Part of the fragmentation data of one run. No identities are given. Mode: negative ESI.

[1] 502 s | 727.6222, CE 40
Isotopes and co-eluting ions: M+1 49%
idx              m/z              Intensity [%]
1                61.9871          100

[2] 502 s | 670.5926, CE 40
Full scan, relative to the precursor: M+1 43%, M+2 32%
idx              m/z              Intensity [%]
1                301.7923         100
2                432.5266         23
3                663.4260         19
4                346.1832         18
5                221.1209         18
6                145.1066         16

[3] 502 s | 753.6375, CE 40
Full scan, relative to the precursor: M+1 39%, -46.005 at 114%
idx              m/z              Intensity [%]
1                61.9871          100
2                88.0028          58
3                301.8106         10
4                301.7677         6
5                201.2109         4
6                215.1806         4
7                152.1973         4
8                362.1238         3
9                59.0382          3
10               244.1750         3

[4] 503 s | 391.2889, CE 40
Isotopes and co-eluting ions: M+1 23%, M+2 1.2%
idx              m/z              Intensity [%]
1                59.0125          100
2                301.7805         3
3                331.2691         3

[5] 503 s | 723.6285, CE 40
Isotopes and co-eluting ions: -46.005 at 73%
idx              m/z              Intensity [%]
1                61.9871          100
2                301.7864         14
3                57.9743          12
4                88.0030          8
5                325.1278         3
6                253.9507         3
7                421.9780         2
8                70.9298          2

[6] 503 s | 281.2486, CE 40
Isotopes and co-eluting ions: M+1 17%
idx              m/z              Intensity [%]
1                281.2485         100
2                79.9605          1

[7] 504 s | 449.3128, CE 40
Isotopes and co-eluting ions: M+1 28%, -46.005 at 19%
idx              m/z              Intensity [%]
1                301.7876         100
2                301.3669         45
3                130.9496         36
4                183.8546         35
5                86.0336          32

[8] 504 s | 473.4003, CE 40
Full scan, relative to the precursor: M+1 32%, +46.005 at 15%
idx              m/z              Intensity [%]
1                473.4013         100
2                146.3210         7
3                341.5777         7
4                51.3867          7

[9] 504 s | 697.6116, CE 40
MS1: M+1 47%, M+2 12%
idx              m/z              Intensity [%]
1                61.9870          100

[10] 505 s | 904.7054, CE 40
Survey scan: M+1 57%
idx              m/z              Intensity [%]
1                255.2326         100
2                830.6711         62
3                78.9579          58
4                367.3565         42
5                227.2011         23
6                301.7842         12
7                233.9840         11
8                799.6349         10
9                257.9112         9
10               205.2234         9
11               165.0983         9
12               87.9289          8

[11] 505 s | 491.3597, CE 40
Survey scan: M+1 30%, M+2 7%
idx              m/z              Intensity [%]
1                301.7891         100
2                147.8351         29
3                238.1034         27
4                151.8528         26

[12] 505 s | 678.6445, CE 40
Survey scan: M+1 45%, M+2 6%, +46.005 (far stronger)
idx              m/z              Intensity [%]
1                59.0126          100
2                301.8020         6
3                461.8930         6
4                344.1271         5

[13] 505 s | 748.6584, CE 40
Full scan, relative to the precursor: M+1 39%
idx              m/z              Intensity [%]
1                83.0239          100
2                112.9839         10
3                68.9945          8
4                301.7814         3

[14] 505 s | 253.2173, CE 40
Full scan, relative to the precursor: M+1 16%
idx              m/z              Intensity [%]
1                253.2170         100
2                128.9353         1

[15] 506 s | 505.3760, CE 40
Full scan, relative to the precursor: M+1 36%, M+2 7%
idx              m/z              Intensity [%]
1                59.0126          100
2                445.3557         10
3                301.7863         7
4                415.1906         3
5                164.0170         3
6                53.9623          2
7                254.2609         2

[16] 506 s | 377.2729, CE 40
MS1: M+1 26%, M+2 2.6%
idx              m/z              Intensity [%]
1                301.8086         100
2                301.7650         46
3                203.1849         19
4                272.0288         17
5                128.9793         17
6                57.9706          15

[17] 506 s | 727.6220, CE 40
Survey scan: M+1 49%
idx              m/z              Intensity [%]
1                61.9871          100

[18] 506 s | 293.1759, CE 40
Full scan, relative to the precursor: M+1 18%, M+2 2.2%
idx              m/z              Intensity [%]
1                221.1543         100
2                236.1053         70
3                220.1463         47
4                293.1765         38
5                193.1593         35
6                136.0884         21
7                192.1155         17
8                249.1858         12
9                96.9590          9
10               177.0918         7
11               205.1236         7
12               71.0128          6
13               79.9562          4
14               148.0515         3

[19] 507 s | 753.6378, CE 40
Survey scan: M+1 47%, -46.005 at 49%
idx              m/z              Intensity [%]
1                61.9871          100
2                301.7976         21
3                88.0029          9
4                241.8804         4
5                336.8282         4
6                613.0601         4
7                57.0594          3
8                90.0445          3

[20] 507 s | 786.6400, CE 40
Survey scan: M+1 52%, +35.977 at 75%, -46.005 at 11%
idx              m/z              Intensity [%]
1                337.3114         100
2                786.6359         30
3                281.2485         29
4                301.7979         17
5                78.9579          15
6                197.1921         11
7                781.8542         10
8                318.2156         10
9                127.9058         8

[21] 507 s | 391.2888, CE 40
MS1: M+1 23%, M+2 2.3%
idx              m/z              Intensity [%]
1                59.0126          100

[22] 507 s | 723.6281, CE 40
idx              m/z              Intensity [%]
1                61.9871          100
2                301.7822         3

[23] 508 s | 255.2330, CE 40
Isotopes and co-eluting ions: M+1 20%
idx              m/z              Intensity [%]
1                255.2328         100
2                129.1729         1

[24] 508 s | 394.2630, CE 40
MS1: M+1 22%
idx              m/z              Intensity [%]
1                61.9870          100
2                301.8025         21
3                59.0128          20
4                114.0776         15
5                391.1240         13

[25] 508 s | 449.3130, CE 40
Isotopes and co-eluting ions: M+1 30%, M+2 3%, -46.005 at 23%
idx              m/z              Intensity [%]
1                301.7786         100
2                154.9832         87
3                289.8138         81
4                98.0071          77
5                77.0167          74

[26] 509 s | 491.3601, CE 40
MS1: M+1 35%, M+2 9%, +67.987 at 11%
idx              m/z              Intensity [%]
1                301.7808         100
2                290.9258         36
3                380.9409         34
4                141.1153         27

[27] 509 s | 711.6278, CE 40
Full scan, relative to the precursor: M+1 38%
idx              m/z              Intensity [%]
1                61.9872          100
2                301.7915         18
3                301.7565         5
4                158.9028         4
5                579.2214         3
6                56.0272          3

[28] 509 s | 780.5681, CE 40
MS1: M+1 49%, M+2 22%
idx              m/z              Intensity [%]
1                61.9870          100
2                301.7978         27
3                525.4860         3
4                153.9170         3
5                646.3760         3
6                253.2208         3
7                126.9350         3
8                403.3265         3
9                153.9346         3
10               311.9029         3
11               167.0248         3

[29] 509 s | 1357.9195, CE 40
idx              m/z              Intensity [%]
1                253.2170         100
2                1357.9126        75
3                152.9949         47
4                643.4352         29
5                267.2330         28
6                657.4482         24
7                389.2087         21
8                239.2005         9
9                301.8036         9
10               713.4894         6
11               631.5161         6
12               403.2276         6
13               861.2892         6
14               541.2740         6

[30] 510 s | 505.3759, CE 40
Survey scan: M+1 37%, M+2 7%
idx              m/z              Intensity [%]
1                59.0125          100
2                445.3544         8
3                301.7772         6
4                301.8130         3
5                75.8993          3
6                218.0434         3
7                318.0763         3
8                210.9212         3

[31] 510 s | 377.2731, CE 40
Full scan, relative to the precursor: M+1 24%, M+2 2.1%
idx              m/z              Intensity [%]
1                301.7835         100
2                106.0126         57
3                355.6661         57
4                260.9807         56

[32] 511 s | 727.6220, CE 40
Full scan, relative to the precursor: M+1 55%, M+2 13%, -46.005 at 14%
idx              m/z              Intensity [%]
1                61.9870          100
2                301.7795         45
3                301.8227         13
4                112.9847         8
5                210.8081         7
6                399.7591         6
7                258.8340         6
8                147.9820         6
9                283.1924         6

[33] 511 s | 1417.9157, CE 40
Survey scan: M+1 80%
idx              m/z              Intensity [%]
1                1417.9169        100
2                253.2168         56
3                279.2333         26
4                152.9946         25
5                301.7924         7
6                254.9441         7
7                305.2479         6
8                389.2081         5
9                706.5133         5
10               700.8931         5
11               132.8231         4

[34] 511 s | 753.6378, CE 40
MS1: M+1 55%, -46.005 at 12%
idx              m/z              Intensity [%]
1                61.9871          100
2                301.7983         4
3                222.0548         3
4                449.8749         3
5                473.9128         3
6                53.0393          3
7                486.6633         3
8                486.5734         3
9                153.0956         3

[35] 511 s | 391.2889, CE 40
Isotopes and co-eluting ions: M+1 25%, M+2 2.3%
idx              m/z              Intensity [%]
1                59.0126          100
2                301.7943         2
3                331.2679         2

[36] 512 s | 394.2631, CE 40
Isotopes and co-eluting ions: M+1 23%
idx              m/z              Intensity [%]
1                61.9871          100
2                301.7747         42
3                59.0127          19
4                54.9065          18
5                242.2375         16
6                199.1924         14
7                179.8924         13

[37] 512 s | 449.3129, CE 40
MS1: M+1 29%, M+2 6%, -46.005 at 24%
idx              m/z              Intensity [%]
1                301.7762         100
2                301.8184         38
3                168.9994         17
4                235.7663         17
5                226.1591         17
6                293.6973         16
7                126.0324         15
8                202.0596         15

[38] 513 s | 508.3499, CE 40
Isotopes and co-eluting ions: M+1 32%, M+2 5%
idx              m/z              Intensity [%]
1                61.9873          100
2                301.7913         64
3                364.8609         25
4                285.0485         23
5                87.0672          23

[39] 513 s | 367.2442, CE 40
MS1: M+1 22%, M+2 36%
idx              m/z              Intensity [%]
1                301.8009         100
2                166.9588         59
3                236.2118         54
4                72.0521          49

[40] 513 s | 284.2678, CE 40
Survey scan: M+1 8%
idx              m/z              Intensity [%]
1                284.2677         100
2                185.0470         5
3                53.3160          5
4                103.0977         5

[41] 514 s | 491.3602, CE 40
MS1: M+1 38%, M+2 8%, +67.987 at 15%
idx              m/z              Intensity [%]
1                301.7759         100
2                320.2084         37
3                334.6669         37
4                421.0345         34

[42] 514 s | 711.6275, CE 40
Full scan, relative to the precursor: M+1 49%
idx              m/z              Intensity [%]
1                61.9870          100
2                301.8069         16
3                301.7636         6
4                59.0129          3
5                542.4924         3
6                118.8960         3
7                205.7726         3
8                101.8769         2
9                159.1019         2
10               245.2757         2

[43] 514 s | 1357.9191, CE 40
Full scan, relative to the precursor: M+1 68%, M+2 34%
idx              m/z              Intensity [%]
1                253.2172         100
2                1357.9132        87
3                152.9947         50
4                267.2325         37
5                657.4534         26
6                301.8025         24
7                643.4385         24
8                389.2114         23
9                281.2492         10
10               279.2329         9
11               253.2449         9
12               227.2027         8
13               632.8021         7
14               96.9687          7

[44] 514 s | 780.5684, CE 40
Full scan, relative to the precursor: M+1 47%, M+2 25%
idx              m/z              Intensity [%]
1                61.9871          100
2                301.7935         5
3                566.9357         4
4                126.0573         3
5                118.8886         3
6                552.2762         3
7                85.0702          3
8                298.0663         3
9                207.0003         3
10               112.0070         3

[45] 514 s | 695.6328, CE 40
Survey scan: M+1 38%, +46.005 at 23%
idx              m/z              Intensity [%]
1                61.9871          100
2                301.7864         6

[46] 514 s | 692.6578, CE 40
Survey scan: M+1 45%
idx              m/z              Intensity [%]
1                59.0126          100
2                632.6374         6
3                301.7939         4
4                451.8478         3
5                557.2731         3
6                119.0802         2
7                176.1671         2

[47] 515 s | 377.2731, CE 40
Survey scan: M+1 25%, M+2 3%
idx              m/z              Intensity [%]
1                301.8011         100
2                202.0491         43
3                336.3632         42
4                239.9828         39

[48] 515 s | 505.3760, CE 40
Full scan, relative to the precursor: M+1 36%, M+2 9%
idx              m/z              Intensity [%]
1                59.0126          100
2                301.8021         12
3                445.3519         4
4                313.2586         4
5                257.7897         3
6                56.9140          3
7                96.0158          3
8                77.9650          3
9                219.9711         3
10               78.0182          2

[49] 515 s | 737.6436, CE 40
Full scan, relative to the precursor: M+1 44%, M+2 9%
idx              m/z              Intensity [%]
1                61.9870          100
2                301.7903         4

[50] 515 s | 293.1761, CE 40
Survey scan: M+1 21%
idx              m/z              Intensity [%]
1                221.1544         100
2                236.1051         71
3                220.1465         53
4                293.1772         50
5                193.1592         39
6                192.1154         17
7                136.0883         15
8                249.1856         14
9                96.9590          12
10               177.0919         8
11               205.1230         8
12               71.0126          5
13               274.8812         5
14               286.1218         3

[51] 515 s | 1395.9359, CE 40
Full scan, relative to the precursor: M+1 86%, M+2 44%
idx              m/z              Intensity [%]
1                253.2174         100
2                152.9949         74
3                281.2491         28
4                254.2206         28
5                389.2122         20
6                279.2342         19
7                277.2190         18
8                668.4401         16
9                301.8112         15
10               301.7693         12
11               667.4327         12
12               390.2110         9
13               643.4413         9
14               695.4689         8

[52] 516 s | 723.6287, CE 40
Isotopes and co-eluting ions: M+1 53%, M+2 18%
idx              m/z              Intensity [%]
1                61.9871          100
2                301.7771         10
3                177.2238         4
4                421.9212         3
5                68.9738          3
6                56.8938          2

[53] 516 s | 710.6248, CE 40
idx              m/z              Intensity [%]
1                61.9872          100
2                301.7749         89
3                59.0124          73
4                52.0042          33

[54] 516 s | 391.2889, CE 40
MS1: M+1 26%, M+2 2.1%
idx              m/z              Intensity [%]
1                59.0125          100
2                301.7993         4
3                331.2684         2

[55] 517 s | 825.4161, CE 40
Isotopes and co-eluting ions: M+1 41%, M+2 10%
idx              m/z              Intensity [%]
1                61.9870          100
2                301.7950         3
3                757.7643         2
4                633.4937         2
5                285.0836         2

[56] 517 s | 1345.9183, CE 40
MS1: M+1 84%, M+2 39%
idx              m/z              Intensity [%]
1                253.2175         100
2                1345.9161        91
3                152.9948         60
4                227.2015         41
5                671.4666         33
6                617.4179         28
7                281.2490         27
8                389.2104         21
9                645.4578         7
10               643.4355         7
11               363.1948         6
12               96.9684          6
13               407.2216         5
14               753.4085         5

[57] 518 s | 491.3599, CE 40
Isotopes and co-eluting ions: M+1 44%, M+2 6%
idx              m/z              Intensity [%]
1                301.7999         100
2                175.0427         19
3                236.2888         19
4                139.8300         18
5                175.0007         17
6                123.8365         16
7                110.8843         16

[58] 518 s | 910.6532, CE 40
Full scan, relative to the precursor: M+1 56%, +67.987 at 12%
idx              m/z              Intensity [%]
1                281.2488         100
2                828.6521         68
3                301.7873         38
4                367.3582         29
5                78.9579          10
6                74.9348          8
7                566.8407         8
8                156.9409         8
9                890.6452         7
10               145.9673         7
11               253.2152         7

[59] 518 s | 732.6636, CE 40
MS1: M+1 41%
idx              m/z              Intensity [%]
1                83.0239          100
2                301.7719         8
3                301.8137         5
4                230.8923         3
5                636.7524         3
6                370.2343         3
7                80.9161          3
8                376.4080         3
9                441.1216         3
10               341.3751         3
11               442.3076         2

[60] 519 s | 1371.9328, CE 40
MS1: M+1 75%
idx              m/z              Intensity [%]
1                253.2173         100
2                1371.9323        84
3                152.9948         44
4                671.4678         31
5                643.4346         27
6                281.2486         21
7                389.2102         20
8                407.2196         5
9                96.9683          4
10               301.7779         3
11               417.2432         3
12               779.4303         3
13               699.4552         2
14               807.4678         2

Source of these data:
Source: Homo sapiens
Acquired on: Thermo Q Exactive HF hybrid Orbitrap
Preparation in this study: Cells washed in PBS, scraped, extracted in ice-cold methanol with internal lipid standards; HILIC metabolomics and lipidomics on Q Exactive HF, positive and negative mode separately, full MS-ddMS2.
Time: 4 days
Material: A549 cells
Strain: A549
Treatment: mock infection (DMEM only)
Dataset: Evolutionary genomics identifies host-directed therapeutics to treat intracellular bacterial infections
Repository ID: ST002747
